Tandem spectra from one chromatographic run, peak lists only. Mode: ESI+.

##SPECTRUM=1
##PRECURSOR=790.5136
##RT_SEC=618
m/z        abundance
745.188    100.0
744.853    89.9
745.524    73.0
745.858    36.9
226.954    30.5
788.543    22.4
746.193    14.3
788.879    14.0
788.212    12.9
158.966    7.5
764.532    7.1
216.927    6.9
746.524    6.0
764.873    5.6
764.192    5.3
787.055    4.3

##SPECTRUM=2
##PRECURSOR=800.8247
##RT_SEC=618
m/z        abundance
745.190    100.0
744.855    85.4
745.524    72.2
745.860    35.8
226.954    35.7
746.195    13.0
265.965    9.7
158.965    8.4
362.933    7.7
797.550    5.2
798.300    4.1

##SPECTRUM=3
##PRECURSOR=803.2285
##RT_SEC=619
m/z        abundance
745.190    100.0
745.522    70.4
744.853    63.8
803.232    44.0
745.854    29.9
226.954    28.0
746.193    12.9
362.929    7.4
158.967    7.3
746.534    5.3
265.964    5.0
90.978     4.2

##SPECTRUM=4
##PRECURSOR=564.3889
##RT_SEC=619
m/z        abundance
226.954    100.0
158.967    58.8
90.978     23.6
564.389    15.9
561.400    6.9
562.407    6.1
129.989    4.8
294.941    4.8

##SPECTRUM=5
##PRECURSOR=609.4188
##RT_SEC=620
m/z        abundance
609.421    100.0
226.953    9.7
200.955    9.5
590.406    9.2
129.989    7.4
590.071    6.3
158.965    5.8
590.741    4.7
265.966    3.8
216.926    2.9
197.976    2.5
336.940    2.5
313.204    2.2
90.979     2.0
606.427    1.9
607.496    1.9

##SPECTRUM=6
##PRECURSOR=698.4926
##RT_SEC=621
m/z        abundance
698.495    100.0
226.953    93.5
158.966    32.4
90.977     13.3
362.930    7.8
218.923    6.2
695.484    5.7
696.147    5.4
696.217    5.2
696.480    5.1
417.229    4.5
695.560    4.2
216.921    3.9
226.913    3.8

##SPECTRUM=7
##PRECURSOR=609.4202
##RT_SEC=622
m/z        abundance
609.421    100.0
158.969    2.6
265.966    2.2
129.987    1.7
200.955    1.4
389.256    1.2
226.952    1.2
607.918    1.2
590.402    1.2
563.375    1.1
590.740    1.1
197.978    1.1
90.978     0.8
606.435    0.8
337.106    0.7
184.891    0.6

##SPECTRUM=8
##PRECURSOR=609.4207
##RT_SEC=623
m/z        abundance
609.421    100.0
200.954    1.8
129.989    1.2
265.969    1.2
226.953    1.1
158.966    0.8
438.296    0.7
505.342    0.6
447.297    0.6
563.377    0.5
409.264    0.5
90.977     0.5
607.462    0.5

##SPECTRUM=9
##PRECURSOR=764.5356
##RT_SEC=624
m/z        abundance
745.189    100.0
744.854    87.9
745.523    61.6
745.858    25.8
764.535    24.3
746.191    8.6
226.954    5.4

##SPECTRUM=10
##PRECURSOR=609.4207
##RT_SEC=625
m/z        abundance
609.421    100.0
129.989    0.8
226.953    0.7
505.340    0.7
389.255    0.7
447.301    0.6
409.273    0.6
200.954    0.6
563.375    0.6

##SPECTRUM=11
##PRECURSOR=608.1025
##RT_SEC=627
m/z        abundance
265.968    100.0
505.339    97.2
409.272    67.9
226.954    65.8
389.255    64.3
380.250    58.8
129.989    58.4
117.093    56.3
447.299    51.8
563.383    50.9
467.316    50.1
200.951    48.7
158.966    45.6
496.340    44.8
331.210    39.7
90.978     38.6
438.298    36.9
313.200    34.3

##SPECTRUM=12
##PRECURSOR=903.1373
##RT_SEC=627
m/z        abundance
903.137    100.0
901.625    5.7
226.954    5.6
362.932    3.1
430.918    2.4
679.467    1.7
563.391    1.4
265.968    1.2
505.347    1.1
158.966    1.1
90.977     1.0
737.513    0.8
744.845    0.8
157.104    0.7
795.558    0.7
498.902    0.7
566.897    0.7
447.295    0.7

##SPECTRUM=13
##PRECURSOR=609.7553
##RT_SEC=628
m/z        abundance
609.755    100.0
447.294    0.8
505.339    0.7
563.387    0.6
409.270    0.6
389.257    0.6

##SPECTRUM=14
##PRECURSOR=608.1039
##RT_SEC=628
m/z        abundance
389.256    100.0
447.296    99.0
265.967    85.9
505.343    83.5
226.954    63.5
563.383    58.9
200.953    58.3
409.274    44.8
129.989    43.8
438.292    40.8
351.233    38.8
496.333    36.7
117.093    31.9
331.213    31.4
605.428    29.5
158.967    28.7
467.319    24.8
380.255    23.3

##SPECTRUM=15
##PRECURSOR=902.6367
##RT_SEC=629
m/z        abundance
902.635    100.0
226.954    5.7
362.930    2.2
621.423    1.6
265.968    1.5
117.093    1.3
563.379    1.3
430.915    1.3
294.941    1.1
389.249    0.9
795.551    0.8
498.912    0.8
564.384    0.7
505.345    0.7
115.076    0.7
447.303    0.7
900.645    0.7
737.523    0.7

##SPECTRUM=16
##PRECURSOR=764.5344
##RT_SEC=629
m/z        abundance
745.188    100.0
744.855    94.8
764.536    89.6
745.523    60.5
745.856    25.9
746.194    11.5
226.955    9.2

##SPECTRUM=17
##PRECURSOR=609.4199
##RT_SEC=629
m/z        abundance
609.421    100.0
447.297    0.8
563.385    0.6
389.255    0.6

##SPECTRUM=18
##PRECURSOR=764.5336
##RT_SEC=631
m/z        abundance
764.535    100.0
745.188    64.9
744.852    56.1
745.524    33.3
745.857    16.9
226.953    7.8
746.191    6.8
746.530    2.9

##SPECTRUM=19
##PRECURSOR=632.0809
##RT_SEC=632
m/z        abundance
609.754    100.0
609.419    92.0
226.955    62.2
610.089    51.1
629.102    37.8
158.967    35.1
629.438    27.7
610.423    27.1
628.769    26.9
90.977     14.3
610.755    9.4
629.771    6.7
317.178    4.6

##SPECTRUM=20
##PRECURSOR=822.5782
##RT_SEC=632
m/z        abundance
822.578    100.0
226.953    13.8
764.872    10.5
764.538    9.9
745.185    8.5
745.524    5.4
764.208    5.2
744.854    4.4
158.967    4.4
745.862    4.1
802.891    4.1
765.207    3.8
803.554    3.6
216.922    3.3
362.930    3.2
352.905    2.8
803.221    2.4
819.570    2.1

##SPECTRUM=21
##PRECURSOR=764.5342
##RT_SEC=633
m/z        abundance
764.536    100.0
745.189    40.7
744.854    36.3
745.522    25.4
745.855    9.6
746.194    5.6
226.954    4.4
216.925    1.9
496.336    1.8
438.293    1.7

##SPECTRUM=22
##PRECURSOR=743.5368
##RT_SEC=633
m/z        abundance
265.964    100.0
226.956    77.4
409.271    71.4
467.314    58.3
496.336    54.6
438.796    53.2
438.296    47.6
525.357    47.5
679.465    44.8
740.255    40.2
739.848    39.3
621.430    39.0
505.339    38.3
447.301    37.9
380.249    37.3
389.255    37.1
467.812    36.2
496.841    34.6

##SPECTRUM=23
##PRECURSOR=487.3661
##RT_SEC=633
m/z        abundance
487.366    100.0
90.979     10.7
158.967    9.4
216.926    8.4
226.957    7.1
485.353    5.2
80.949     3.3
129.987    3.3

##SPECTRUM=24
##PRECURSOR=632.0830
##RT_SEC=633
m/z        abundance
629.102    100.0
628.766    69.7
609.756    65.7
226.955    62.1
609.421    58.8
629.435    51.1
610.088    41.7
158.966    34.9
629.773    27.5
610.425    14.9
317.175    10.1
90.977     8.9
630.112    7.6
362.933    6.4
610.757    5.8

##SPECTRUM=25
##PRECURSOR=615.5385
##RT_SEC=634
m/z        abundance
615.539    100.0
226.955    14.4
216.925    11.0
333.280    10.7
158.967    8.2
334.279    6.5
218.922    5.7
305.247    5.0
612.514    4.4
90.978     4.3

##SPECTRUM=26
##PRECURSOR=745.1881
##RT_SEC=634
m/z        abundance
745.189    100.0
226.955    1.8
467.316    1.6
438.295    1.5
496.338    1.2
679.468    1.0
525.357    1.0
265.966    0.9
737.511    0.8
409.272    0.8
447.295    0.7
583.403    0.7
525.857    0.7
467.819    0.7
380.249    0.6
389.255    0.6
186.126    0.6
505.338    0.5

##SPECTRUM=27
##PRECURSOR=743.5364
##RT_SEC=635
m/z        abundance
265.966    100.0
226.955    89.6
467.309    64.6
496.340    58.0
737.509    55.1
525.355    50.4
739.850    49.4
380.247    48.9
438.288    41.5
389.250    40.3
158.966    40.2
496.835    39.8
117.092    39.1
740.516    38.2
554.884    36.0
447.296    35.1
409.275    34.2
438.787    31.5

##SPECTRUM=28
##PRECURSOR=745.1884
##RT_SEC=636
m/z        abundance
745.188    100.0
265.966    2.1
226.954    1.8
438.293    1.6
409.272    1.2
467.318    1.1
496.841    1.0
496.338    1.0
525.358    0.9
679.471    0.8
583.401    0.8
554.382    0.7
380.250    0.7
505.337    0.7
737.514    0.6
525.863    0.6
313.202    0.6
438.797    0.6

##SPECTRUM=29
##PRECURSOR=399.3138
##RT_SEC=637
m/z        abundance
399.314    100.0
129.988    34.5
90.979     12.3
85.999     5.3
397.306    4.8

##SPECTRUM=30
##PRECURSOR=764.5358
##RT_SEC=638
m/z        abundance
764.535    100.0
745.189    8.5
744.851    8.1
745.522    6.1
226.953    2.3
745.856    2.0
467.316    1.7
525.357    1.4
746.194    1.2
409.271    1.1
438.293    1.0
505.339    0.9
438.795    0.9
216.924    0.9
380.248    0.9
496.333    0.9
737.511    0.8
175.135    0.8

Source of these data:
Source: Homo sapiens
Acquired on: impact
Sample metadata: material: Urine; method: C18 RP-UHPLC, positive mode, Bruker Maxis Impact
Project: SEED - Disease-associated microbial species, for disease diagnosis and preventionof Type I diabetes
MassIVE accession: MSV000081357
